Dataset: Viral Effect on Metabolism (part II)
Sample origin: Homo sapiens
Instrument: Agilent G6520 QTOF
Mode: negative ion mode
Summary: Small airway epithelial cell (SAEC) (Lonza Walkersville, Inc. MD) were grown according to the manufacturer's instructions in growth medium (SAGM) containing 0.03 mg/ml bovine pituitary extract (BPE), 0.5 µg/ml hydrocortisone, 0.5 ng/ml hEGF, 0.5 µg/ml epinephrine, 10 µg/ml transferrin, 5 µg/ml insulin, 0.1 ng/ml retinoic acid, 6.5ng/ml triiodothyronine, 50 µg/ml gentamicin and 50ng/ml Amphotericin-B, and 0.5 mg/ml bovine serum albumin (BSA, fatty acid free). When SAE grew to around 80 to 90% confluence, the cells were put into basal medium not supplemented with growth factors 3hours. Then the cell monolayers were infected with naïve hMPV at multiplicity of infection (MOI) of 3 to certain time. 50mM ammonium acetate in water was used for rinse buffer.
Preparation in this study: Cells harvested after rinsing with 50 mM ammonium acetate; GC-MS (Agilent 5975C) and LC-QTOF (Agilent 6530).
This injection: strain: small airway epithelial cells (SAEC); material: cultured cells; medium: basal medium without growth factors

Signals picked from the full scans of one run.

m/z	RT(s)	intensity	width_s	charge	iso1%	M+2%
270.879	1099	9.6e2	19	-	-	-
419.271	1100	1.2e3	23	-	-	-
271.021	1100	1.1e3	10	-	-	-
278.156	1101	1.0e3	10	-	-	-
297.201	1102	1.4e3	35	-	-	-
445.284	1102	9.9e2	8	-	-	-
285.045	1104	2.9e3	56	-	-	-
404.231	1104	1.2e3	64	-	-	-
291.214	1104	1.2e3	28	-	-	-
499.280	1104	9.6e2	36	-	-	-
490.301	1105	1.0e3	12	-	-	-
418.246	1105	1.0e3	11	-	-	-
325.020	1106	1.3e3	88	-	-	-
565.327	1106	1.0e3	25	-	-	-
591.336	1107	1.3e3	54	-	-	-
186.987	1107	1.3e3	19	-	-	-
230.990	1107	1.1e3	12	-	-	-
192.905	1107	1.1e3	11	-	-	-
220.065	1107	1.1e3	14	-	-	-
253.069	1108	1.3e3	54	-	-	-
474.282	1108	1.1e3	11	-	-	-
117.000	1108	1.0e3	15	-	-	-
957.974	1109	2.8e3	5	-	-	-
253.216	1109	2.7e3	7	-	-	-
281.247	1109	2.0e3	7	-	-	-
119.136	1109	1.7e3	101	-	-	-
337.234	1109	1.6e3	50	-	-	-
241.216	1109	1.4e3	31	-	-	-
297.203	1109	1.3e3	7	-	-	-
691.975	1109	1.3e3	16	-	-	-
269.246	1109	9.8e2	7	-	-	-
445.287	1110	1.1e3	53	-	-	-
359.200	1110	1.0e3	15	-	-	-
463.292	1112	1.8e3	25	-	-	-
450.314	1113	2.2e3	98	-	-	-
188.936	1113	1.4e3	12	-	-	-
477.332	1113	1.3e3	43	-	-	-
197.037	1114	1.3e3	40	-	-	-
565.319	1114	1.1e3	34	-	-	-
424.976	1118	1.1e3	10	-	-	-
123.034	1119	1.4e3	43	-	-	-
469.984	1121	1.7e3	11	-	-	-
485.961	1121	1.6e3	13	-	-	-
463.020	1121	1.3e3	13	-	-	-
440.039	1122	2.3e3	11	-	-	-
503.997	1122	1.8e3	13	1	26	-
158.924	1122	1.2e3	14	-	-	-
291.212	1122	1.2e3	11	-	-	-
180.997	1122	1.1e3	13	-	-	-
435.284	1124	2.7e3	13	-	-	-
346.056	1124	2.1e3	12	-	-	-
208.934	1124	1.0e3	45	-	-	-
253.071	1125	1.5e3	15	-	-	-
592.330	1125	1.0e3	195	1	40	-
276.222	1128	2.0e3	152	-	-	-
583.348	1128	1.4e3	14	-	-	-
132.997	1128	1.2e3	38	-	-	-
489.275	1130	1.8e3	24	-	-	-
365.231	1130	1.6e3	7	-	-	-
186.983	1130	1.4e3	8	-	-	-
134.972	1130	1.2e3	120	-	-	-
499.273	1130	1.0e3	7	-	-	-
209.071	1131	1.1e3	7	-	-	-
209.069	1132	1.8e3	56	-	-	-
432.266	1132	1.5e3	70	-	-	-
409.279	1132	1.3e3	51	-	-	-
610.351	1132	1.1e3	56	-	-	-
565.320	1132	9.8e2	10	-	-	-
461.288	1133	1.9e3	25	-	-	-
220.889	1133	1.3e3	27	-	-	-
419.271	1133	1.2e3	11	-	-	-
291.214	1133	1.1e3	37	-	-	-
133.000	1134	1.3e3	8	-	-	-
284.267	1135	1.9e3	30	-	-	-
263.037	1135	1.3e3	47	-	-	-
234.923	1135	1.1e3	36	-	-	-
156.948	1136	2.4e3	72	-	-	-
292.891	1136	2.2e3	59	-	-	-
599.378	1136	1.9e3	355	-	-	-
312.986	1136	9.9e2	23	-	-	-
463.288	1137	1.6e3	19	-	-	-
359.202	1138	1.1e3	54	-	-	-
417.270	1138	9.8e2	45	-	-	-
418.252	1139	1.1e3	37	-	-	-
241.217	1139	1.0e3	41	-	-	-
310.899	1139	9.9e2	27	-	-	-
271.025	1140	1.4e3	12	-	-	-
473.282	1141	2.5e3	23	-	-	-
624.405	1141	1.2e3	46	-	-	-
196.994	1142	1.7e3	81	-	-	-
487.280	1142	1.5e3	29	-	-	-
192.903	1142	1.4e3	81	-	-	-
210.916	1143	2.4e3	157	-	-	-
365.236	1143	1.7e3	19	-	-	-
375.180	1143	1.2e3	33	-	-	-
227.200	1143	1.2e3	14	-	-	-
198.956	1143	1.1e3	30	-	-	-
301.236	1143	1.0e3	26	-	-	-
112.985	1143	1.0e3	52	-	-	-
275.104	1144	1.2e3	22	-	-	-
192.070	1144	1.1e3	50	-	-	-
415.281	1144	9.8e2	13	-	-	-
257.925	1144	9.7e2	12	-	-	-
235.180	1145	1.2e3	39	-	-	-
312.990	1145	1.1e3	6	-	-	-
255.026	1145	1.1e3	25	-	-	-
197.033	1146	1.0e3	9	-	-	-
220.065	1146	9.6e2	29	-	-	-
474.282	1147	1.1e3	10	-	-	-
253.070	1148	1.3e3	22	-	-	-
176.930	1148	1.3e3	49	-	-	-
155.947	1149	2.5e3	135	-	-	-
297.202	1149	1.3e3	22	-	-	-
233.924	1149	1.2e3	40	-	-	-
477.333	1149	1.2e3	11	-	-	-
419.270	1149	1.1e3	16	-	-	-
249.022	1150	2.6e3	29	-	-	-
188.941	1150	1.2e3	5	-	-	-
271.026	1151	1.3e3	7	-	-	-
286.912	1151	1.1e3	32	-	-	-
336.898	1152	2.2e3	76	-	-	-
234.926	1152	9.9e2	16	-	-	-
196.062	1153	1.1e3	4	-	-	-
191.021	1153	1.1e3	7	-	-	-
359.020	1153	9.9e2	6	-	-	-
435.310	1156	3.0e3	5	-	-	-
369.020	1156	2.7e3	5	-	-	-
172.073	1156	2.5e3	3	-	-	-
318.280	1156	2.1e3	5	-	-	-
174.069	1156	1.6e3	5	-	-	-
297.218	1156	1.3e3	5	-	-	-
271.096	1156	1.1e3	5	-	-	-
275.123	1156	1.1e3	5	-	-	-
313.005	1156	1.0e3	5	-	-	-
133.006	1156	9.9e2	5	-	-	-
156.959	1157	2.1e3	5	-	-	-
463.315	1157	1.8e3	5	-	-	-
59.019	1157	1.7e3	5	-	-	-
609.382	1157	1.5e3	4	-	-	-
426.046	1157	1.4e3	5	-	-	-
310.921	1157	1.1e3	4	-	-	-
123.042	1157	1.1e3	5	-	-	-
414.277	1157	9.8e2	5	-	-	-
249.039	1158	2.3e3	5	-	-	-
132.944	1158	2.2e3	5	-	-	-
607.415	1158	2.2e3	5	-	-	-
336.918	1158	2.1e3	5	-	-	-
276.239	1158	1.9e3	5	-	-	-
365.241	1158	1.8e3	7	-	-	-
423.301	1158	1.4e3	5	-	-	-
475.321	1158	1.2e3	4	-	-	-
347.231	1158	1.0e3	5	-	-	-
476.361	1159	3.0e3	5	-	-	-
155.957	1159	2.4e3	5	-	-	-
167.036	1159	1.8e3	5	-	-	-
325.041	1159	1.6e3	5	-	-	-
487.305	1159	1.3e3	5	-	-	-
233.938	1159	1.3e3	5	-	-	-
624.438	1159	1.3e3	5	-	-	-
197.007	1159	1.2e3	5	-	-	-
417.294	1159	1.0e3	5	-	-	-
191.032	1159	1.0e3	5	-	-	-
475.296	1162	1.1e3	5	-	-	-
608.381	1162	1.1e3	146	-	-	-
583.344	1163	1.2e3	18	-	-	-
605.996	1163	1.1e3	33	-	-	-
248.972	1164	2.4e3	102	-	-	-
255.024	1164	1.2e3	26	-	-	-
192.070	1164	1.1e3	78	-	-	-
609.352	1165	1.5e3	25	-	-	-
116.072	1166	1.2e3	72	-	-	-
477.329	1166	1.1e3	37	-	-	-
276.222	1167	2.1e3	212	-	-	-
347.211	1167	1.3e3	56	-	-	-
451.314	1167	9.7e2	16	-	-	-
186.981	1168	1.4e3	13	-	-	-
419.272	1168	1.3e3	55	-	-	-
359.201	1168	1.0e3	52	-	-	-
450.315	1169	2.0e3	56	-	-	-
132.997	1169	1.5e3	15	-	-	-
137.936	1169	9.6e2	38	-	-	-
403.555	1170	1.6e3	11	-	-	-
325.019	1170	1.5e3	35	-	-	-
443.017	1170	1.4e3	14	1	25	-
375.179	1170	1.3e3	31	-	-	-
257.926	1170	1.2e3	14	-	-	-
318.261	1171	2.3e3	178	-	-	-
808.117	1171	1.9e3	11	1	37	-
489.278	1171	1.9e3	14	-	-	-
487.280	1171	1.3e3	13	-	-	-
432.268	1171	1.3e3	19	-	-	-
253.069	1171	1.2e3	11	-	-	-
565.323	1171	1.2e3	54	-	-	-
198.958	1171	9.7e2	14	-	-	-
476.335	1172	2.9e3	160	-	-	-
463.997	1172	1.7e3	10	-	-	-
188.938	1172	1.3e3	16	-	-	-
237.090	1173	1.5e3	45	-	-	-
209.070	1173	1.2e3	9	-	-	-
435.286	1174	3.1e3	39	-	-	-
